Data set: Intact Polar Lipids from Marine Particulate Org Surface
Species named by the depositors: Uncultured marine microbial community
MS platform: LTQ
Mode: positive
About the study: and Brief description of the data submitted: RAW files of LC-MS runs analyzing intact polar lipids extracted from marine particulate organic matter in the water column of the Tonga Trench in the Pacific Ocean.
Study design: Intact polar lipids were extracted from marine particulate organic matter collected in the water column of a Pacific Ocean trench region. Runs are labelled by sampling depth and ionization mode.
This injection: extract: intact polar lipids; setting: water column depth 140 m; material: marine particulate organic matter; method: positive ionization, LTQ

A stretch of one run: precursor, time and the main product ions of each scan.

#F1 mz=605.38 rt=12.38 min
215.1447 (30), 255.1384 (26), 257.1474 (37), 331.2372 (86), 333.3174 (37), 495.3080 (43), 513.4625 (100), 531.3790 (47), 563.4641 (30), 587.4487 (97)

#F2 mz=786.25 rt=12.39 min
331.1839 (75), 332.2724 (35), 333.2276 (76), 589.4785 (16), 605.4053 (48), 606.4189 (78), 607.4427 (100), 750.3336 (25), 751.3596 (23), 768.2322 (13)

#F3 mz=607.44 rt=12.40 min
239.1699 (31), 257.2058 (29), 332.2786 (54), 444.4081 (23), 514.3340 (58), 515.5707 (33), 532.5139 (58), 550.3629 (26), 588.4641 (100), 589.4406 (23)

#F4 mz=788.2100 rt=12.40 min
331.2142 (13), 332.1795 (10), 333.2224 (59), 334.2293 (38), 515.2914 (9), 516.3847 (9), 590.4149 (17), 607.5860 (47), 608.4514 (100), 752.4022 (21)

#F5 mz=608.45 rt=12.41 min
257.1609 (42), 331.2097 (29), 333.2681 (81), 334.3293 (36), 335.2562 (47), 497.3894 (29), 515.4661 (100), 516.5245 (69), 589.4700 (71), 590.5289 (97)

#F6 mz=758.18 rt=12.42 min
281.1022 (32), 305.2598 (100), 331.2054 (65), 487.3412 (16), 502.9584 (16), 561.4906 (23), 563.2893 (19), 579.5148 (97), 723.3928 (38), 739.5686 (34)

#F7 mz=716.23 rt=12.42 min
285.2539 (100), 309.2509 (86), 518.4537 (87), 519.6253 (28), 535.4105 (42), 536.2673 (77), 537.1072 (44), 655.3575 (25), 697.2789 (64), 698.1995 (32)

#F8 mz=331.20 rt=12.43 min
119.0772 (22), 129.0119 (22), 133.0661 (21), 154.9687 (30), 161.0920 (42), 169.0858 (21), 183.1178 (20), 215.1678 (17), 239.1827 (100), 257.1510 (42)

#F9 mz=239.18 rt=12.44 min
129.0486 (15), 155.1398 (19), 156.9785 (35), 159.0948 (21), 168.9890 (72), 171.1355 (24), 183.1073 (79), 185.0954 (13), 197.1416 (100), 211.1986 (37)

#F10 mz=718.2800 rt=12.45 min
285.1141 (100), 286.2299 (54), 520.5190 (46), 537.7888 (60), 538.5258 (72), 657.2975 (43), 682.5677 (37), 685.3923 (44), 699.1506 (42), 700.3171 (73)

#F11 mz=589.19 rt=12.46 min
513.2293 (10), 514.2941 (3), 515.3569 (2), 529.2391 (100), 530.2529 (19), 557.2104 (30), 558.2300 (6)

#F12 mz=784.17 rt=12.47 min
239.1060 (9), 257.0876 (12), 329.2773 (6), 331.1913 (76), 333.1793 (6), 513.4080 (11), 587.4406 (16), 605.4360 (100), 749.3366 (26), 767.2507 (5)

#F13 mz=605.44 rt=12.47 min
239.1328 (31), 255.1978 (21), 257.1966 (56), 331.2768 (88), 333.2698 (37), 335.2906 (21), 495.3973 (45), 513.3674 (71), 531.4592 (24), 587.3945 (100)

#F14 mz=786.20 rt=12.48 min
257.1268 (14), 331.1870 (84), 332.2203 (36), 333.1970 (30), 605.3339 (62), 606.3698 (100), 607.3989 (38), 749.3103 (20), 750.3433 (34), 768.2203 (13)

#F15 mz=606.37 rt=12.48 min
255.1236 (32), 257.2635 (34), 331.2773 (100), 333.2951 (67), 495.4150 (45), 513.3333 (66), 514.4728 (73), 532.4323 (58), 587.4963 (90), 588.3625 (97)

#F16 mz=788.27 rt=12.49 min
331.2862 (13), 332.3345 (11), 333.2341 (52), 334.2048 (39), 515.3309 (11), 590.4238 (17), 607.4346 (35), 608.4041 (100), 609.4534 (10), 752.3450 (22)

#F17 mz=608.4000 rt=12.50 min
332.1531 (23), 333.2607 (47), 334.1948 (21), 497.4739 (32), 498.3793 (41), 515.3863 (51), 516.3814 (100), 534.5246 (25), 589.5446 (42), 590.4495 (97)

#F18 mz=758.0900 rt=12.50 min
281.1070 (27), 305.1720 (100), 331.2499 (66), 467.1898 (14), 563.2368 (35), 579.3552 (86), 723.3673 (21), 739.5910 (26), 740.6430 (30), 741.6163 (15)

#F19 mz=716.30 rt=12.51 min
285.2005 (71), 309.3220 (45), 518.4144 (66), 519.4144 (30), 535.2984 (25), 536.4110 (100), 537.3318 (21), 697.6536 (32), 698.4567 (35), 699.3832 (19)

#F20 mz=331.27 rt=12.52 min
119.0231 (18), 129.0644 (21), 133.0060 (18), 154.9584 (29), 159.0341 (19), 161.0329 (40), 168.9960 (20), 215.2233 (19), 239.1187 (100), 257.1233 (43)

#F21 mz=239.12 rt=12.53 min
117.0442 (11), 141.0530 (25), 155.0068 (23), 157.0247 (29), 159.0564 (14), 169.0876 (63), 171.0831 (35), 183.0887 (98), 197.1301 (100), 211.1340 (45)

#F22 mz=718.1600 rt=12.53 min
285.1917 (100), 286.2758 (54), 309.1700 (38), 310.1770 (31), 519.4227 (11), 520.4194 (42), 537.1605 (30), 538.1379 (80), 682.5645 (12), 699.5730 (14)

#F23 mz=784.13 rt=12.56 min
239.1136 (10), 257.1894 (10), 331.2037 (76), 333.2919 (8), 495.3730 (4), 513.4044 (10), 587.4193 (14), 605.3635 (100), 749.4131 (24), 767.1147 (8)

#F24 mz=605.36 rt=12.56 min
239.2186 (36), 256.9969 (30), 331.2252 (58), 333.2703 (22), 485.3808 (22), 495.4119 (38), 509.2711 (21), 513.4650 (100), 531.3820 (38), 587.4263 (88)

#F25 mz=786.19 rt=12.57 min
257.1513 (11), 331.2095 (71), 332.1892 (38), 333.3135 (29), 588.4453 (14), 605.3523 (45), 606.3906 (100), 607.4992 (29), 749.3485 (8), 750.3581 (34)

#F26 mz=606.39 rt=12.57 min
239.1084 (51), 241.2799 (52), 331.2335 (72), 333.2344 (66), 391.3020 (50), 513.4601 (95), 514.4227 (100), 587.4116 (71), 588.5490 (75), 589.5202 (66)

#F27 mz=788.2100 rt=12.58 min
331.2219 (21), 333.2218 (83), 334.2298 (36), 515.2614 (14), 589.3772 (13), 590.4727 (12), 607.4022 (87), 608.4186 (100), 751.3483 (17), 752.4385 (21)

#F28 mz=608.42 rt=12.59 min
241.1656 (43), 255.2163 (36), 333.2908 (94), 334.2206 (51), 335.3116 (36), 498.3953 (44), 515.4029 (96), 516.4539 (62), 589.3766 (89), 590.4442 (100)

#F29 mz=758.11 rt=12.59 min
305.2128 (52), 331.1162 (37), 429.0930 (35), 563.0677 (68), 579.3272 (49), 720.6432 (41), 724.5228 (33), 738.3303 (86), 739.3609 (100), 740.4162 (32)

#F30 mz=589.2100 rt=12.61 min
237.2775 (5), 511.3408 (2), 513.2545 (11), 514.3174 (4), 529.2192 (100), 530.2128 (31), 557.2164 (26), 558.2636 (10)

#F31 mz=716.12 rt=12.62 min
285.0826 (34), 309.2124 (20), 518.3495 (76), 535.5806 (36), 536.4097 (100), 537.3585 (19), 655.1446 (20), 683.3338 (20), 697.3421 (46), 698.4282 (30)

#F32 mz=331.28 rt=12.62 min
118.9498 (19), 128.9906 (24), 132.9792 (17), 155.0503 (30), 161.0946 (43), 169.0584 (20), 197.0334 (18), 215.1539 (18), 239.1208 (100), 257.1041 (48)

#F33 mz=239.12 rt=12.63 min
131.0174 (14), 141.0051 (15), 145.1044 (15), 155.0995 (20), 157.0202 (16), 169.0289 (64), 171.0650 (26), 183.0217 (88), 197.1394 (100), 211.1390 (37)

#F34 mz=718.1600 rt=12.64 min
285.1598 (100), 286.2017 (50), 309.1844 (40), 310.1401 (29), 520.4266 (29), 536.8192 (26), 537.7474 (38), 538.5135 (44), 685.2867 (21), 699.4178 (41)

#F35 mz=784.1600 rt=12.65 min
239.1564 (8), 257.1518 (10), 331.1871 (78), 333.2198 (6), 495.3876 (5), 513.4040 (11), 587.4285 (14), 605.3735 (100), 749.3583 (26), 767.3669 (6)

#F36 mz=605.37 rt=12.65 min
239.2244 (22), 257.2203 (25), 321.2474 (16), 331.3257 (52), 333.2775 (17), 429.2620 (15), 495.4579 (34), 513.3727 (83), 531.4776 (28), 587.4512 (100)

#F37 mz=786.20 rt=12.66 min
257.0930 (13), 331.1498 (88), 332.1638 (48), 333.1774 (36), 588.4424 (16), 605.3925 (58), 606.3884 (100), 607.3835 (36), 749.3626 (20), 750.4083 (29)

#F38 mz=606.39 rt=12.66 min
257.2731 (39), 331.2769 (70), 333.1942 (38), 335.2074 (40), 513.4150 (43), 514.5076 (72), 531.4343 (41), 535.3212 (31), 587.4267 (77), 588.4532 (100)

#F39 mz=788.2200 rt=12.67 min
331.1468 (16), 332.2358 (13), 333.2324 (67), 334.2339 (37), 515.2711 (15), 590.5032 (13), 607.3192 (62), 608.3802 (100), 751.3212 (15), 752.3149 (21)

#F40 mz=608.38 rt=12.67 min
241.2503 (22), 257.2987 (32), 331.2759 (32), 333.3880 (53), 334.1993 (40), 335.2627 (30), 515.4240 (31), 516.4196 (100), 589.5669 (39), 590.5048 (89)

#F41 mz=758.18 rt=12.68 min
280.9726 (45), 305.2339 (86), 331.2570 (34), 563.1207 (81), 569.2015 (41), 579.3628 (100), 738.3740 (46), 739.3442 (36), 740.3616 (32), 741.2115 (38)

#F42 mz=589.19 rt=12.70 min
237.1588 (7), 513.2415 (10), 514.2587 (4), 529.2224 (100), 530.1732 (22), 557.1867 (31), 558.2413 (6)

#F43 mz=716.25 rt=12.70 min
285.2497 (100), 309.2221 (51), 517.6048 (16), 518.5063 (28), 519.4853 (28), 536.4456 (65), 537.2709 (47), 655.1700 (26), 697.4609 (22), 698.4619 (27)

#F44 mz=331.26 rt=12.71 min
129.0359 (27), 159.1219 (26), 215.1841 (27), 229.1451 (24), 239.1261 (100), 240.2085 (38), 257.1442 (80), 258.2023 (26), 312.2086 (43), 313.1844 (32)

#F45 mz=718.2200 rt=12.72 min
285.1761 (100), 286.2316 (47), 309.3345 (42), 467.2362 (22), 497.2801 (30), 520.3723 (31), 538.0211 (83), 685.1623 (24), 699.3746 (63), 700.0786 (33)

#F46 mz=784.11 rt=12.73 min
239.1921 (10), 257.1733 (9), 331.2118 (73), 333.2236 (9), 513.3929 (9), 587.3521 (15), 605.4709 (100), 749.3544 (28), 766.6513 (6), 767.4200 (6)

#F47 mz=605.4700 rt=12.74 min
239.2052 (27), 257.1177 (42), 275.2222 (19), 329.3108 (20), 331.2350 (50), 495.4230 (40), 513.3602 (73), 531.4333 (35), 577.4012 (20), 587.5020 (100)

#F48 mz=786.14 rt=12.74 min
257.1136 (14), 331.1528 (93), 332.1385 (39), 333.2596 (12), 587.3631 (15), 605.3647 (77), 606.3818 (100), 749.3637 (27), 750.3507 (26), 767.1194 (14)

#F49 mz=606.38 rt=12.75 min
239.0701 (50), 257.1425 (51), 259.0815 (32), 331.2868 (81), 333.1766 (33), 495.3713 (36), 513.3801 (100), 514.3666 (85), 587.4891 (84), 588.3687 (82)

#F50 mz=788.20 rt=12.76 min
331.2641 (14), 332.3307 (11), 333.2301 (63), 334.2364 (34), 515.2764 (16), 590.4314 (15), 607.4396 (54), 608.4622 (100), 751.4599 (14), 752.4691 (19)

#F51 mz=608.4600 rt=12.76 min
257.1781 (40), 333.3282 (55), 335.2435 (56), 497.3060 (33), 498.4366 (35), 515.4968 (72), 516.4783 (65), 533.4415 (36), 589.4456 (100), 590.5110 (74)

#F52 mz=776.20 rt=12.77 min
241.1632 (33), 259.2509 (16), 501.2781 (18), 581.3080 (12), 595.5131 (8), 596.5053 (23), 597.4270 (100), 757.3221 (24), 758.4678 (19), 759.4480 (21)

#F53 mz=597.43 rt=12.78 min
170.0894 (21), 170.9236 (17), 173.0013 (14), 198.9435 (12), 199.8969 (12), 241.1147 (100), 259.3075 (21), 325.2239 (14), 344.3489 (22), 539.1645 (14)

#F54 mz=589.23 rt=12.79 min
219.1985 (2), 237.1623 (8), 513.2244 (12), 514.2504 (4), 529.2005 (100), 530.2180 (27), 557.2067 (28), 558.2667 (8)

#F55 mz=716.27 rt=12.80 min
283.1624 (9), 285.2376 (100), 309.2740 (42), 518.4128 (18), 519.4731 (38), 536.4481 (44), 537.3698 (47), 681.4338 (12), 698.3290 (23), 699.0969 (12)

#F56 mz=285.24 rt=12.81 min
80.9329 (25), 83.0508 (24), 85.1025 (10), 95.0018 (32), 96.8789 (20), 103.0513 (24), 108.9916 (28), 123.0531 (27), 211.2365 (47), 229.2336 (100)

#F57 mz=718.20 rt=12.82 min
285.2161 (100), 286.2525 (50), 309.3048 (27), 311.3323 (40), 520.4435 (24), 521.4673 (27), 537.4706 (35), 538.3934 (46), 539.3160 (35), 699.9607 (18)

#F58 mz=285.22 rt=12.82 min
80.8853 (34), 95.0486 (81), 97.0341 (54), 111.0804 (35), 123.0062 (32), 137.1696 (42), 211.1956 (46), 212.1382 (36), 229.2458 (100), 230.1734 (33)

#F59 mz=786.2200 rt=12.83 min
239.2252 (10), 331.1424 (66), 332.2117 (33), 333.2582 (22), 588.3631 (14), 605.3321 (39), 606.4413 (100), 607.4263 (24), 750.3444 (28), 768.1019 (10)

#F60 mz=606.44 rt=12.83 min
239.0708 (59), 331.3013 (100), 359.3196 (36), 419.3110 (32), 495.3121 (46), 514.4064 (58), 515.4640 (42), 532.3323 (32), 587.6857 (40), 588.4543 (98)
